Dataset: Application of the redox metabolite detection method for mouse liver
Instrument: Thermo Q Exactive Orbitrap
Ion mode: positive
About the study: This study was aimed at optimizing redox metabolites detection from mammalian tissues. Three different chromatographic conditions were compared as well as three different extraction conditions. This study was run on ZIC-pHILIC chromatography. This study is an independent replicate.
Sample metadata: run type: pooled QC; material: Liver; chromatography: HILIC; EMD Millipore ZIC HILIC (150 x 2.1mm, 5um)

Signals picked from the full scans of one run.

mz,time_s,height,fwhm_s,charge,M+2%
178.993,637,6.9e4,13,-,-
374.129,637,6.3e4,15,-,-
379.084,637,4.5e4,15,-,-
200.975,637,4.1e4,15,-,-
168.138,637,3.0e4,48,-,-
157.122,637,2.7e4,13,-,-
326.982,637,2.6e4,9,-,-
304.937,637,2.5e4,15,-,-
346.041,637,2.5e4,11,-,-
213.185,637,2.1e4,18,-,-
165.091,637,1.9e4,18,-,-
166.086,637,1.7e4,11,-,-
306.300,637,1.7e4,15,-,-
316.188,639,3.0e4,22,-,-
444.332,639,2.4e4,11,-,-
188.130,639,2.4e4,9,-,-
278.269,639,2.3e4,18,-,-
212.986,639,2.1e4,11,-,-
126.091,639,2.1e4,20,-,-
131.086,639,1.9e4,11,-,-
153.994,639,1.9e4,9,-,-
305.001,642,7.5e4,18,-,-
335.074,642,5.0e4,15,-,-
142.086,642,3.0e4,18,-,-
247.227,642,2.8e4,31,-,-
153.132,642,2.7e4,15,-,-
117.102,642,2.4e4,28,-,-
109.029,642,2.2e4,9,-,-
157.086,642,2.2e4,15,-,-
235.154,642,2.0e4,18,-,-
74.098,644,3.3e4,11,-,-
631.149,644,2.7e4,11,-,-
173.154,644,2.6e4,18,-,-
527.158,646,3.9e4,26,-,-
238.099,646,3.1e4,26,-,-
251.070,646,3.0e4,24,-,-
244.191,646,3.0e4,37,-,-
238.898,646,2.6e4,13,-,-
760.219,646,2.6e4,11,-,-
460.270,646,2.4e4,9,-,-
431.384,646,2.1e4,11,-,-
685.203,646,2.1e4,13,-,-
262.907,646,1.6e4,9,-,-
261.037,648,4.0e4,18,-,-
102.055,648,2.6e4,46,-,-
164.136,648,2.4e4,13,-,-
230.140,648,2.4e4,9,-,-
336.105,648,2.3e4,13,-,-
122.097,648,2.1e4,11,-,-
233.149,650,6.2e4,13,-,-
203.053,650,4.6e4,20,-,-
309.984,650,3.7e4,20,-,-
237.170,650,3.0e4,85,-,-
198.113,650,2.8e4,18,-,-
100.024,650,2.5e4,22,-,-
297.058,650,2.2e4,9,-,-
335.011,653,5.7e4,15,-,-
138.055,653,3.7e4,28,-,-
346.041,653,2.9e4,13,-,-
153.128,653,2.9e4,74,-,-
127.075,653,2.8e4,31,-,-
143.082,653,2.7e4,20,-,-
185.154,653,2.5e4,55,-,-
570.457,653,2.4e4,11,-,-
708.488,653,2.2e4,11,-,-
74.060,653,2.1e4,24,-,-
198.906,653,2.1e4,18,-,-
624.235,653,2.0e4,35,-,-
164.128,653,1.9e4,18,-,-
183.149,653,1.8e4,11,-,-
273.037,655,7.4e4,18,-,-
447.068,655,7.0e4,15,-,-
101.060,655,3.9e4,72,-,-
130.933,655,3.7e4,74,-,-
117.102,655,3.1e4,26,-,-
225.196,655,2.9e4,11,-,-
116.002,655,2.7e4,15,-,-
522.203,655,2.7e4,20,-,-
216.018,655,2.5e4,15,-,-
268.967,655,2.1e4,9,-,-
148.061,655,1.9e4,11,-,-
308.950,657,3.6e4,20,-,-
157.122,657,2.7e4,31,-,-
389.132,657,2.6e4,9,-,-
444.332,657,2.5e4,15,-,-
424.363,657,2.5e4,15,-,-
239.128,657,2.5e4,11,-,-
135.081,657,2.4e4,50,-,-
221.074,657,1.9e4,13,-,-
116.071,657,1.9e4,13,-,-
136.076,657,1.6e4,9,-,-
508.003,659,5.2e4,18,-,-
426.991,659,4.7e4,13,-,-
633.008,659,3.4e4,9,-,-
314.147,659,2.5e4,15,-,-
169.086,659,2.4e4,28,-,-
464.144,659,2.3e4,9,-,-
557.246,659,2.2e4,9,-,-
262.907,659,1.7e4,15,-,-
217.950,661,6.1e4,64,-,-
448.350,661,2.5e4,9,-,-
164.136,661,2.5e4,20,-,-
159.065,661,2.4e4,44,-,-
685.202,661,2.4e4,20,-,-
327.253,661,2.1e4,24,-,-
181.122,661,2.0e4,13,-,-
284.295,661,1.8e4,9,-,-
218.984,663,5.4e4,70,-,-
220.925,663,4.2e4,72,-,-
186.149,663,3.1e4,48,-,-
612.182,663,2.6e4,22,-,-
123.081,663,2.6e4,44,-,-
182.024,663,2.0e4,9,-,-
177.091,666,2.5e4,20,-,-
185.117,668,3.2e4,68,-,-
220.178,668,2.3e4,42,-,-
223.097,668,2.3e4,22,-,-
305.268,668,2.3e4,15,-,-
200.201,668,2.2e4,35,-,-
166.065,668,2.0e4,9,-,-
152.057,670,6.4e4,18,-,-
437.345,670,4.3e4,37,-,-
372.545,670,4.3e4,11,-,-
173.154,670,2.9e4,61,-,-
206.067,670,2.5e4,22,-,-
226.905,670,2.4e4,13,-,-
240.143,670,2.3e4,20,-,-
142.086,670,2.2e4,11,-,-
235.154,670,1.9e4,20,-,-
260.880,670,1.9e4,11,-,-
154.086,670,1.8e4,13,-,-
208.118,672,5.2e4,7,-,-
157.029,672,3.6e4,33,-,-
430.011,672,3.5e4,11,-,-
449.367,672,3.5e4,39,-,-
225.196,672,3.2e4,20,-,-
203.007,672,2.7e4,20,-,-
443.039,672,2.7e4,11,-,-
72.081,672,2.4e4,15,-,-
708.487,672,2.3e4,20,-,-
252.159,672,2.3e4,26,-,-
198.906,672,2.2e4,24,-,-
116.002,672,1.9e4,13,-,-
140.107,672,1.8e4,9,-,-
207.005,674,4.5e4,18,-,-
686.201,674,2.5e4,22,-,-
143.082,674,2.4e4,9,-,-
166.108,674,2.3e4,13,-,-
198.113,674,2.2e4,15,-,-
140.959,674,2.1e4,18,-,-
512.416,674,2.1e4,13,-,-
242.914,674,2.1e4,13,-,-
117.960,674,1.7e4,13,-,-
476.199,674,1.6e4,13,-,-
278.063,677,5.7e4,15,-,-
326.983,677,4.1e4,18,-,-
340.010,677,3.3e4,11,-,-
139.076,677,2.9e4,42,-,-
87.044,677,2.3e4,22,-,-
171.959,677,2.2e4,28,-,-
126.091,677,1.9e4,20,-,-
427.095,679,4.4e4,13,-,-
239.932,679,3.9e4,64,-,-
415.211,679,3.3e4,18,-,-
102.091,679,3.3e4,99,-,-
444.332,679,2.8e4,22,-,-
125.038,679,2.7e4,37,-,-
109.101,679,2.7e4,9,-,-
238.099,679,2.3e4,11,-,-
746.097,679,2.3e4,18,-,-
220.920,679,2.0e4,9,-,-
172.141,679,1.9e4,9,-,-
244.933,679,1.8e4,15,-,-
560.079,681,6.7e4,33,-,-
268.893,681,4.9e4,50,-,-
236.897,681,4.1e4,61,-,-
204.088,681,3.9e4,118,-,-
316.188,681,3.6e4,44,-,-
138.091,681,3.1e4,15,-,-
177.112,681,2.6e4,15,-,-
124.041,681,2.3e4,13,-,-
124.059,681,2.2e4,26,-,-
118.065,681,2.1e4,31,-,-
156.102,681,1.9e4,15,-,-
333.058,681,1.6e4,11,-,-
403.305,683,4.3e4,53,-,-
186.912,683,3.5e4,72,-,-
185.117,683,3.3e4,140,-,-
251.047,683,2.8e4,18,-,-
157.086,683,2.8e4,22,-,-
468.389,683,2.7e4,18,-,-
226.097,683,2.5e4,31,-,-
172.097,683,2.3e4,24,-,-
166.065,683,2.1e4,13,-,-
183.138,683,2.1e4,11,-,-
133.101,683,1.9e4,15,-,-
289.273,683,1.8e4,9,-,-
127.112,683,1.6e4,18,-,-
238.898,685,2.9e4,50,-,-
220.133,685,2.8e4,33,-,-
314.147,685,2.7e4,20,-,-
195.974,685,2.6e4,22,-,-
115.123,685,2.3e4,48,-,-
125.038,685,2.2e4,9,-,-
260.912,685,2.1e4,15,-,-
296.926,685,2.0e4,11,-,-
297.058,685,1.8e4,9,-,-
198.113,685,1.8e4,15,-,-
98.984,688,6.4e4,15,-,-
168.946,688,4.5e4,107,-,-
409.183,688,3.6e4,37,-,-
177.091,688,3.5e4,57,-,-
200.165,688,2.9e4,123,-,-
278.269,688,2.4e4,33,-,-
202.069,688,2.2e4,9,-,-
405.300,688,1.7e4,15,-,-
138.055,690,3.1e4,92,-,-
526.431,690,3.0e4,44,-,-
394.352,690,2.6e4,46,-,-
759.221,690,2.5e4,35,-,-
117.139,690,2.2e4,9,-,-
142.086,690,2.0e4,15,-,-
125.107,692,3.1e4,15,-,-
218.896,692,2.7e4,28,-,-
242.914,692,2.5e4,24,-,-
192.050,692,1.9e4,11,-,-
170.118,692,1.9e4,24,-,-
120.972,694,3.3e4,50,-,-
198.001,694,2.6e4,22,-,-
116.071,694,2.5e4,37,-,-
117.102,694,2.3e4,18,-,-
210.170,694,1.9e4,9,-,-
488.300,694,1.8e4,9,-,-
226.937,696,3.1e4,26,-,-
212.986,696,2.7e4,31,-,-
573.491,696,2.5e4,11,-,-
221.111,696,2.4e4,22,-,-
168.138,696,2.4e4,39,-,-
164.136,696,2.3e4,24,-,-
251.070,696,2.2e4,11,-,-
247.227,696,2.2e4,33,-,-
116.002,696,2.1e4,24,-,-
172.141,696,2.1e4,11,-,-
156.102,696,1.9e4,11,-,-
361.366,696,1.8e4,11,-,-
203.223,696,1.7e4,11,-,-
197.154,699,2.9e4,20,-,-
124.041,699,2.7e4,9,-,-
304.937,699,2.4e4,28,-,-
135.081,699,2.3e4,18,-,-
374.903,699,2.1e4,33,-,-
448.350,699,2.0e4,24,-,-
88.112,699,1.9e4,11,-,-
203.007,699,1.9e4,18,-,-
100.024,701,1.8e4,11,-,-
465.377,703,4.0e4,44,-,-
186.149,703,3.8e4,35,-,-
208.118,703,3.8e4,31,-,-
197.009,703,3.2e4,35,-,-
157.134,703,3.1e4,53,-,-
132.102,703,2.9e4,42,-,-
178.131,703,2.6e4,68,-,-
142.086,703,2.5e4,35,-,-
760.219,703,2.3e4,15,-,-
254.994,703,2.3e4,11,-,-
120.044,703,2.3e4,24,-,-
109.101,703,2.2e4,18,-,-
551.218,703,2.2e4,24,-,-
242.642,705,4.3e4,11,-,-
214.180,705,3.5e4,92,-,-
342.140,705,3.2e4,11,-,-
177.112,705,3.1e4,15,-,-
115.075,705,3.0e4,31,-,-
204.123,705,2.9e4,31,-,-
175.144,705,2.7e4,15,-,-
252.159,705,2.5e4,57,-,-
312.167,705,2.5e4,22,-,-
239.128,705,2.5e4,18,-,-
226.098,705,2.4e4,9,-,-
417.040,705,2.4e4,24,-,-
126.091,705,2.1e4,13,-,-
143.082,705,2.1e4,26,-,-
432.238,705,1.4e4,11,-,-
265.112,707,6.8e4,37,-,-
178.123,707,3.0e4,33,-,-
612.181,707,2.5e4,35,-,-
244.191,707,2.4e4,20,-,-
460.269,707,2.4e4,26,-,-
220.133,707,2.2e4,18,-,-
380.337,707,2.0e4,22,-,-
679.105,709,6.4e4,15,-,-
691.061,709,6.2e4,18,-,-
673.091,709,4.4e4,15,-,-
695.070,709,3.8e4,18,-,-
399.144,709,3.2e4,13,-,-
701.086,709,2.7e4,9,-,-
204.913,709,2.3e4,11,-,-
428.037,709,2.0e4,9,-,-
122.071,709,1.9e4,20,-,-
142.939,712,6.3e4,26,-,-
250.051,712,6.2e4,37,-,-
217.107,712,3.6e4,112,-,-
169.134,712,2.9e4,42,-,-
185.154,712,2.8e4,44,-,-
179.128,712,2.4e4,13,-,-
468.389,712,2.4e4,24,-,-
408.273,714,4.0e4,74,-,-
240.957,714,3.8e4,15,-,-
350.326,714,3.3e4,79,-,-
139.076,714,2.9e4,37,-,-
239.923,714,2.9e4,18,-,-
327.253,714,2.7e4,42,-,-
169.086,714,2.3e4,77,-,-
760.219,714,2.3e4,9,-,-
394.353,714,2.2e4,9,-,-
127.112,714,2.1e4,26,-,-
221.111,714,2.0e4,9,-,-
512.416,714,1.9e4,9,-,-
212.986,714,1.9e4,15,-,-
476.394,716,4.1e4,35,-,-
664.462,716,3.7e4,160,-,-
260.001,716,3.2e4,18,-,-
312.167,716,3.2e4,26,-,-
449.366,716,3.0e4,37,-,-
125.096,716,2.9e4,184,-,-
102.055,716,2.8e4,28,-,-
465.377,716,2.6e4,13,-,-
305.269,716,2.5e4,9,-,-
189.149,716,2.0e4,11,-,-
336.311,716,1.7e4,9,-,-
327.078,718,4.2e4,116,-,-
435.300,718,4.0e4,68,-,-
521.381,718,3.8e4,180,-,-
444.332,718,2.9e4,59,-,-
357.283,718,2.7e4,68,-,-
200.201,718,2.7e4,44,-,-
445.120,718,2.2e4,18,-,-
186.149,720,3.7e4,35,-,-
186.185,720,3.1e4,15,-,-
197.154,720,2.6e4,11,-,-
759.221,720,2.6e4,15,-,-
117.139,720,2.5e4,26,-,-
221.138,720,2.4e4,13,-,-
175.133,720,2.3e4,13,-,-
230.140,720,2.1e4,20,-,-
297.058,720,1.8e4,18,-,-
137.096,720,1.7e4,13,-,-
187.097,720,1.4e4,9,-,-
123.117,723,3.4e4,184,-,-
173.154,723,3.0e4,35,-,-
278.269,723,2.8e4,15,-,-
198.113,723,2.5e4,9,-,-
367.927,723,2.3e4,22,-,-
166.086,723,1.8e4,9,-,-
301.955,725,5.4e4,26,-,-
265.947,725,3.3e4,22,-,-
322.034,725,3.1e4,24,-,-
486.923,725,2.9e4,18,-,-
158.118,725,2.9e4,85,-,-
448.350,725,2.5e4,22,-,-
570.457,725,2.1e4,15,-,-
144.102,725,2.1e4,20,-,-
343.912,727,5.2e4,31,-,-
363.924,727,3.9e4,26,-,-
127.075,727,3.4e4,217,-,-
145.170,727,3.2e4,18,-,-
361.028,727,3.0e4,22,-,-
361.923,727,2.8e4,22,-,-
425.287,727,2.2e4,24,-,-
296.985,729,7.0e4,22,-,-
345.050,729,4.3e4,24,-,-
277.940,729,3.3e4,24,-,-
245.961,729,3.3e4,18,-,-
240.143,729,3.2e4,66,-,-
359.994,729,2.8e4,22,-,-
164.136,729,2.8e4,15,-,-
128.071,729,2.7e4,55,-,-
223.097,729,2.7e4,15,-,-
220.925,729,2.6e4,24,-,-
220.178,729,2.5e4,48,-,-
612.181,729,2.5e4,50,-,-
482.939,729,2.1e4,13,-,-
480.915,729,2.1e4,9,-,-
588.446,729,1.7e4,11,-,-
302.989,731,6.2e4,33,-,-
278.974,731,5.6e4,22,-,-
498.917,731,5.1e4,22,-,-
295.951,731,4.5e4,24,-,-
685.916,731,3.5e4,9,-,-
221.138,731,3.3e4,13,-,-
437.345,731,3.3e4,59,-,-
679.898,731,3.2e4,13,-,-
338.011,731,2.8e4,18,-,-
261.121,731,2.6e4,42,-,-
125.038,731,2.3e4,18,-,-
304.299,731,2.3e4,18,-,-
188.129,731,2.3e4,33,-,-
349.929,734,4.8e4,33,-,-
259.939,734,4.2e4,24,-,-
244.968,734,4.0e4,22,-,-
